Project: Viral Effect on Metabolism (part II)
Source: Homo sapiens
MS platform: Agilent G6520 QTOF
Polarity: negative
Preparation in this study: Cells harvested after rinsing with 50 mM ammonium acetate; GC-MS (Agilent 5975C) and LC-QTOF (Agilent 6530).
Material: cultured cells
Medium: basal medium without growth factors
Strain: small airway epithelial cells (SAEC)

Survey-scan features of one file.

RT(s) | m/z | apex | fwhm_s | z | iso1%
675 | 448.264 | 2.9e3 | 53 | - | -
675 | 323.201 | 2.8e3 | 27 | - | -
675 | 474.263 | 2.1e3 | 17 | - | -
675 | 325.025 | 1.9e3 | 30 | - | -
675 | 490.290 | 1.7e3 | 12 | - | -
676 | 377.190 | 2.0e3 | 41 | - | -
676 | 248.049 | 1.9e3 | 12 | - | -
676 | 445.279 | 1.9e3 | 7 | - | -
677 | 531.286 | 2.8e3 | 42 | - | -
677 | 278.924 | 2.1e3 | 12 | - | -
677 | 381.196 | 2.0e3 | 11 | - | -
677 | 366.845 | 1.8e3 | 62 | - | -
678 | 194.942 | 4.3e3 | 148 | - | -
678 | 345.086 | 2.0e3 | 19 | - | -
678 | 347.213 | 2.0e3 | 5 | - | -
678 | 462.284 | 1.8e3 | 11 | - | -
678 | 432.817 | 1.8e3 | 33 | - | -
679 | 301.235 | 1.9e3 | 17 | - | -
679 | 471.272 | 1.8e3 | 7 | - | -
680 | 287.227 | 3.5e3 | 17 | - | -
680 | 380.980 | 2.5e3 | 89 | - | -
680 | 352.867 | 2.1e3 | 11 | - | -
681 | 511.315 | 3.6e3 | 53 | - | -
681 | 460.302 | 2.5e3 | 7 | - | -
681 | 377.196 | 1.9e3 | 17 | - | -
681 | 406.251 | 1.9e3 | 12 | - | -
682 | 503.284 | 2.8e3 | 12 | - | -
682 | 273.022 | 2.6e3 | 22 | - | -
683 | 375.191 | 1.9e3 | 12 | - | -
683 | 360.974 | 1.8e3 | 9 | - | -
683 | 339.195 | 1.8e3 | 14 | - | -
684 | 254.958 | 4.4e3 | 69 | - | -
684 | 344.975 | 3.3e3 | 11 | - | -
684 | 463.295 | 3.1e3 | 9 | - | -
684 | 361.191 | 1.8e3 | 89 | - | -
685 | 260.882 | 2.5e3 | 68 | - | -
685 | 476.311 | 2.3e3 | 9 | - | -
685 | 262.075 | 2.2e3 | 84 | - | -
685 | 397.154 | 2.0e3 | 31 | - | -
685 | 446.267 | 1.9e3 | 5 | - | -
685 | 294.981 | 1.7e3 | 58 | - | -
686 | 435.283 | 3.5e3 | 19 | - | -
686 | 204.969 | 3.1e3 | 9 | - | -
686 | 445.274 | 2.1e3 | 15 | - | -
686 | 278.926 | 2.0e3 | 30 | - | -
687 | 220.889 | 4.9e3 | 66 | - | -
687 | 391.243 | 2.6e3 | 15 | - | -
687 | 662.370 | 2.2e3 | 53 | - | -
688 | 344.981 | 3.3e3 | 56 | - | -
688 | 471.267 | 2.8e3 | 42 | - | -
689 | 214.940 | 3.8e3 | 95 | - | -
689 | 473.278 | 3.6e3 | 63 | - | -
689 | 337.227 | 2.5e3 | 59 | - | -
689 | 352.864 | 2.0e3 | 25 | - | -
689 | 269.242 | 1.8e3 | 12 | - | -
689 | 366.239 | 1.8e3 | 9 | - | -
689 | 555.303 | 1.7e3 | 25 | - | -
690 | 347.210 | 2.3e3 | 15 | - | -
691 | 114.928 | 1.7e3 | 73 | - | -
692 | 365.237 | 3.1e3 | 20 | - | -
692 | 460.297 | 2.9e3 | 23 | - | -
692 | 444.252 | 2.2e3 | 19 | - | -
692 | 269.245 | 1.8e3 | 8 | - | -
693 | 325.191 | 3.1e3 | 74 | - | -
693 | 231.981 | 2.6e3 | 8 | - | -
693 | 516.290 | 2.3e3 | 24 | - | -
693 | 390.817 | 1.8e3 | 27 | - | -
694 | 263.042 | 2.6e3 | 29 | - | -
695 | 435.280 | 3.6e3 | 13 | - | -
695 | 465.324 | 1.9e3 | 8 | - | -
695 | 564.344 | 1.9e3 | 50 | - | -
696 | 295.185 | 2.5e3 | 7 | - | -
696 | 512.312 | 1.7e3 | 8 | - | -
697 | 591.332 | 2.0e3 | 26 | - | -
699 | 178.986 | 1.8e3 | 11 | - | -
700 | 211.066 | 3.5e3 | 112 | - | -
700 | 235.181 | 1.8e3 | 84 | - | -
701 | 278.928 | 1.8e3 | 22 | - | -
701 | 285.202 | 1.8e3 | 18 | - | -
702 | 373.208 | 3.0e3 | 15 | - | -
702 | 305.042 | 2.8e3 | 73 | - | -
702 | 468.278 | 2.3e3 | 10 | - | -
702 | 352.864 | 2.3e3 | 56 | - | -
702 | 543.298 | 2.0e3 | 31 | - | -
702 | 609.354 | 1.8e3 | 7 | - | -
703 | 94.982 | 4.2e3 | 133 | - | -
703 | 235.110 | 1.9e3 | 13 | - | -
703 | 177.986 | 1.9e3 | 84 | - | -
703 | 532.295 | 1.7e3 | 36 | - | -
704 | 414.254 | 3.2e3 | 149 | - | -
704 | 232.921 | 2.6e3 | 56 | - | -
705 | 386.820 | 1.8e3 | 178 | - | -
706 | 180.994 | 4.9e3 | 289 | - | -
706 | 202.055 | 4.8e3 | 137 | - | -
706 | 192.958 | 3.4e3 | 100 | - | -
706 | 542.302 | 1.8e3 | 52 | - | -
707 | 311.177 | 3.5e3 | 53 | - | -
707 | 351.094 | 1.9e3 | 69 | - | -
707 | 227.100 | 1.8e3 | 6 | - | -
708 | 235.046 | 4.6e3 | 70 | - | -
